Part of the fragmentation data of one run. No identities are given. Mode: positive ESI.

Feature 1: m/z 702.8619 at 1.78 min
-----
90.977;8%
158.964;14%
226.951;100%
294.939;7%
362.926;21%
430.913;6%
-----

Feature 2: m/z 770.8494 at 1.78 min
-----
90.977;7%
158.964;13%
226.951;100%
294.937;6%
362.926;25%
430.911;10%
-----

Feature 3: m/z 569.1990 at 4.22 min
-----
138.836;2%
162.077;1%
163.815;2%
175.036;14%
205.047;8%
521.176;2%
569.198;100%
-----

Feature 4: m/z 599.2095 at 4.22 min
-----
77.913;4%
138.994;6%
157.913;5%
176.072;6%
205.047;52%
279.184;6%
592.336;7%
599.210;100%
-----

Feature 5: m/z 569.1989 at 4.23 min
-----
79.053;1%
175.036;15%
205.047;7%
233.012;2%
308.696;1%
475.345;2%
541.149;2%
569.198;100%
-----

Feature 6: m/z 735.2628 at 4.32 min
-----
53.955;5%
54.038;6%
54.953;7%
107.113;9%
125.072;6%
147.852;7%
175.035;9%
336.696;9%
520.414;9%
586.832;9%
735.259;100%
-----

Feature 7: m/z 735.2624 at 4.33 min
-----
144.028;6%
175.037;20%
330.696;7%
385.123;10%
472.387;7%
557.147;7%
614.551;7%
627.120;7%
670.894;7%
735.260;100%
-----

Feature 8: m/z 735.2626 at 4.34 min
-----
66.035;6%
94.988;8%
96.127;6%
116.909;7%
141.130;9%
169.796;6%
175.037;18%
247.962;7%
272.811;7%
362.250;7%
428.204;11%
634.447;8%
735.261;100%
-----

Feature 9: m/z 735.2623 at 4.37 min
-----
60.991;6%
68.080;5%
85.959;6%
130.055;6%
175.037;18%
363.379;6%
547.750;7%
575.054;7%
735.259;100%
-----

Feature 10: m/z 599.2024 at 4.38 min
-----
105.952;5%
107.049;25%
147.133;6%
205.047;64%
235.005;7%
348.293;7%
353.102;12%
383.110;7%
395.109;13%
428.158;12%
431.127;11%
496.344;7%
537.465;7%
599.209;100%
-----

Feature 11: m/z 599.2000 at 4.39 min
-----
107.049;38%
205.047;58%
301.071;13%
353.102;26%
365.101;18%
383.112;18%
395.112;29%
407.112;22%
413.124;11%
419.112;23%
431.128;18%
449.122;17%
461.126;13%
599.209;100%
-----

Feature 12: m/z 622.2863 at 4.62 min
-----
66.883;5%
82.873;5%
103.115;4%
144.162;5%
165.054;14%
167.070;8%
176.937;5%
197.081;100%
331.113;6%
-----

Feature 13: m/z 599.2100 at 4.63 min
-----
97.872;6%
153.020;6%
181.049;10%
205.047;56%
599.208;100%
-----

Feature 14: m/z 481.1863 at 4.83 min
-----
110.997;4%
128.081;4%
137.059;100%
167.070;21%
187.127;4%
253.086;4%
265.086;5%
285.111;28%
293.361;4%
297.112;16%
315.121;5%
421.162;5%
446.399;4%
475.888;5%
-----

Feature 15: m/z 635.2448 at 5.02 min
-----
59.019;4%
73.953;5%
84.866;5%
153.849;5%
183.830;5%
190.996;6%
328.837;6%
337.098;10%
348.428;6%
355.110;95%
373.119;39%
553.386;8%
555.286;100%
-----

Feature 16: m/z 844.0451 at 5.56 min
-----
199.097;6%
231.772;5%
272.931;6%
317.028;100%
334.056;6%
337.667;6%
349.151;5%
396.984;32%
626.242;7%
745.675;13%
-----

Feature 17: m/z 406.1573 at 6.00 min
-----
119.983;5%
173.135;4%
257.298;5%
285.174;12%
337.660;9%
365.130;57%
383.140;100%
401.151;35%
404.310;6%
406.153;7%
-----

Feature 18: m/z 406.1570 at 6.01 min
-----
285.172;12%
320.835;5%
365.129;63%
365.171;6%
383.140;100%
401.151;33%
-----

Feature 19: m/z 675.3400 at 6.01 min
-----
245.928;3%
251.198;18%
259.776;4%
265.749;3%
269.208;100%
349.165;9%
367.164;22%
447.061;4%
500.103;4%
595.371;18%
672.596;4%
-----

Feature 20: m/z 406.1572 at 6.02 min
-----
116.149;6%
132.844;6%
184.070;9%
337.660;9%
355.677;6%
365.129;51%
383.141;100%
401.149;32%
-----

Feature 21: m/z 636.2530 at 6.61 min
-----
97.101;7%
239.108;17%
257.119;18%
300.191;4%
319.065;48%
337.076;100%
355.086;27%
417.033;7%
521.263;7%
562.197;5%
-----

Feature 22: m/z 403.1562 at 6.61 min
-----
153.999;3%
172.943;6%
177.999;6%
190.953;8%
223.021;3%
250.180;7%
321.104;21%
337.657;4%
339.114;57%
357.124;100%
375.136;3%
380.141;4%
-----

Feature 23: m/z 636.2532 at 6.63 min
-----
85.047;5%
97.102;6%
239.110;17%
257.121;21%
272.129;5%
319.064;33%
337.076;100%
355.088;29%
360.094;5%
521.259;7%
-----

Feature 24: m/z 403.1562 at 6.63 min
-----
172.942;9%
177.999;6%
190.953;9%
223.021;3%
250.179;6%
321.103;23%
339.114;61%
357.124;100%
375.135;4%
380.141;6%
399.172;3%
-----

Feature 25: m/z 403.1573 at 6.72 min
-----
172.943;5%
190.954;6%
321.104;21%
339.114;67%
357.125;100%
362.133;4%
380.144;6%
-----

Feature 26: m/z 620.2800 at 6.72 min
-----
97.102;7%
100.885;6%
156.005;5%
272.986;7%
321.103;47%
337.654;13%
337.708;7%
339.115;77%
355.085;8%
357.125;100%
487.274;10%
505.285;42%
523.299;12%
587.946;7%
-----

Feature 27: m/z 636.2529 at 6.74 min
-----
97.101;7%
111.117;4%
239.109;18%
257.119;14%
270.780;3%
319.066;40%
324.064;3%
337.076;100%
355.085;22%
360.092;4%
417.032;7%
435.047;4%
521.262;5%
579.841;4%
-----

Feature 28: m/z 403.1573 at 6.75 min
-----
172.943;5%
190.954;7%
321.104;23%
337.652;4%
339.074;4%
339.114;57%
357.124;100%
380.140;4%
-----

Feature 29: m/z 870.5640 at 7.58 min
-----
459.219;3%
492.254;2%
519.239;12%
520.247;7%
531.239;13%
533.255;7%
548.277;6%
560.242;2%
591.260;10%
592.267;26%
593.274;5%
594.278;2%
838.540;3%
870.563;100%
-----

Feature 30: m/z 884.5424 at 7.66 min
-----
517.223;3%
533.218;18%
534.226;9%
545.217;32%
547.233;17%
548.237;8%
562.257;6%
574.221;3%
605.239;33%
606.245;29%
607.254;14%
608.257;14%
852.523;6%
884.542;100%
-----

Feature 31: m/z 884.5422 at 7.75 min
-----
473.195;3%
533.217;17%
534.225;8%
545.217;29%
547.233;15%
548.237;8%
562.256;6%
574.218;4%
605.238;31%
606.245;27%
607.253;12%
608.257;11%
852.516;7%
884.541;100%
-----

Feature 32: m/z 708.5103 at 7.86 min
-----
439.201;11%
495.265;75%
551.327;100%
607.390;82%
663.452;44%
-----

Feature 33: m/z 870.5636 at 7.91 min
-----
459.217;3%
460.226;2%
492.251;2%
519.238;11%
520.246;7%
531.238;12%
533.253;7%
548.276;6%
591.260;12%
592.266;27%
593.274;6%
594.277;3%
838.541;2%
870.562;100%
-----

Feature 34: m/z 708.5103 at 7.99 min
-----
439.202;11%
495.265;95%
551.328;100%
607.390;80%
663.452;46%
-----

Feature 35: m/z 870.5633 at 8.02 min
-----
459.218;3%
460.225;3%
492.247;2%
519.238;10%
520.246;8%
531.238;11%
533.253;6%
548.278;5%
591.259;12%
592.266;26%
593.274;7%
594.278;3%
838.541;3%
870.562;100%
-----

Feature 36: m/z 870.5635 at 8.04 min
-----
459.217;4%
460.223;2%
492.250;3%
519.238;11%
520.246;8%
531.238;11%
533.253;6%
548.277;6%
591.259;13%
592.266;28%
593.274;8%
594.278;4%
838.537;3%
870.562;100%
-----

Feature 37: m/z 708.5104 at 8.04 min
-----
439.200;12%
495.264;95%
551.327;100%
607.390;89%
663.452;50%
-----

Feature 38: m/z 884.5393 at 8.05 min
-----
530.231;3%
533.218;17%
534.225;9%
545.217;31%
547.233;15%
548.237;7%
562.256;7%
574.221;4%
605.238;33%
606.245;29%
607.253;13%
608.258;11%
852.517;7%
884.542;100%
-----

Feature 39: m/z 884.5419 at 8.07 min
-----
474.204;3%
533.217;18%
534.224;8%
545.217;31%
547.233;14%
548.236;9%
562.256;6%
574.221;4%
605.239;35%
606.245;30%
607.253;13%
608.257;12%
852.517;7%
884.542;100%
-----

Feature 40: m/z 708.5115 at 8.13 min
-----
89.060;3%
133.086;4%
439.201;14%
495.265;88%
551.327;100%
607.390;82%
663.453;59%
-----

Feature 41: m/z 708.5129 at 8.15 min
-----
439.201;13%
495.265;96%
551.328;100%
607.291;4%
607.390;82%
663.451;50%
-----

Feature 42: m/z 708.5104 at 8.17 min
-----
439.203;14%
495.265;100%
551.327;99%
607.389;91%
663.452;58%
-----

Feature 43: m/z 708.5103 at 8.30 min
-----
439.205;14%
495.265;86%
551.327;100%
607.390;83%
663.452;55%
-----

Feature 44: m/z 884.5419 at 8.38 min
-----
506.226;3%
533.217;16%
534.223;8%
545.217;33%
547.233;13%
548.237;7%
562.257;7%
574.218;4%
605.238;31%
606.245;29%
607.254;11%
608.257;12%
852.518;7%
884.541;100%
-----

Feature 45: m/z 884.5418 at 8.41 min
-----
474.204;4%
533.217;18%
534.225;8%
545.217;35%
547.233;19%
548.236;10%
562.258;7%
574.217;5%
605.238;39%
606.245;32%
607.252;16%
608.257;15%
852.517;7%
884.541;100%
-----

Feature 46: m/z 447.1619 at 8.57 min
-----
229.919;5%
267.111;3%
267.140;64%
285.150;61%
308.163;3%
347.096;26%
365.107;100%
383.118;22%
388.120;7%
-----

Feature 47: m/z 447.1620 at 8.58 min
-----
229.917;5%
267.140;61%
285.150;63%
308.167;4%
347.096;26%
365.107;100%
383.118;22%
388.123;7%
401.128;3%
-----

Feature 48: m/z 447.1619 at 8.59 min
-----
229.918;3%
267.140;62%
285.150;65%
308.166;3%
347.097;28%
365.107;100%
383.117;24%
388.123;10%
401.128;3%
-----

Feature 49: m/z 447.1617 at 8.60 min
-----
229.919;4%
267.140;57%
285.151;67%
308.167;4%
347.097;17%
365.107;100%
383.118;21%
388.123;7%
406.137;3%
-----

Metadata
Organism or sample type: Myrtus communis
Instrument: Orbitrap Fusion
Sample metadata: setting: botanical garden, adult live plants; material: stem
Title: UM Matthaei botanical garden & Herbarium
